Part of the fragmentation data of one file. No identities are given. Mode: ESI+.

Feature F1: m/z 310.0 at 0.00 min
main peaks [over 20%]: 104.0	244.4	286.1	301.5	310.1
other peaks [up to 20%]: 129.0	181.0	201.0	229.0

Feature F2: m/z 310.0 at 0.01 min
main peaks [over 20%]: 104.0	244.4	286.1	301.5
other peaks [up to 20%]: 129.0	181.0	201.0	229.0	310.1

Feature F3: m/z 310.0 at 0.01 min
main peaks [over 20%]: 104.0	244.4	286.1	301.5
other peaks [up to 20%]: 129.0	181.0	201.0	229.0	310.1

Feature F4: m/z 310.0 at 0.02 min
main peaks [over 20%]: 104.0	244.3	286.1	301.5
other peaks [up to 20%]: 129.1	181.0	201.0	229.0	310.1

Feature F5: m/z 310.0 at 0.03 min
main peaks [over 20%]: 104.0	244.4	286.1	301.5
other peaks [up to 20%]: 129.0	181.0	201.0	229.0	310.1

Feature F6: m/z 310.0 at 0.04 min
main peaks [over 20%]: 104.0	244.4	286.1	301.5
other peaks [up to 20%]: 129.0	181.0	201.0	229.0	310.1

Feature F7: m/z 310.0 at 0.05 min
main peaks [over 20%]: 104.0	244.4	286.1	301.5
other peaks [up to 20%]: 129.0	181.0	201.0	229.0	310.1

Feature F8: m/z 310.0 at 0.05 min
main peaks [over 20%]: 104.0	244.4	286.1	301.5
other peaks [up to 20%]: 129.0	181.0	201.0	229.0	310.1

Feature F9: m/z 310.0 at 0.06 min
main peaks [over 20%]: 104.0	244.4	286.1	301.5
other peaks [up to 20%]: 129.0	181.0	201.0	229.0	310.1

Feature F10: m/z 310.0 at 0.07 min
main peaks [over 20%]: 104.0	244.3	286.1	301.5
other peaks [up to 20%]: 129.0	181.0	201.0	229.0	310.1

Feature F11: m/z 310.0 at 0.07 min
main peaks [over 20%]: 104.0	244.4	286.1	301.5
other peaks [up to 20%]: 129.0	181.0	201.0	229.0	310.1

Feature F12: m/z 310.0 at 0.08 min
main peaks [over 20%]: 104.0	244.4	286.1	301.5
other peaks [up to 20%]: 129.0	181.0	201.0	229.0	310.1

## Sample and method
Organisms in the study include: Serratia, Stenotrophomonas, Pantoea, Xenorhabdus
Instrument: LTQ Velos
This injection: material: bacterial culture extract
Dataset: desferrioxamine of bacteria from insects feed in cycads
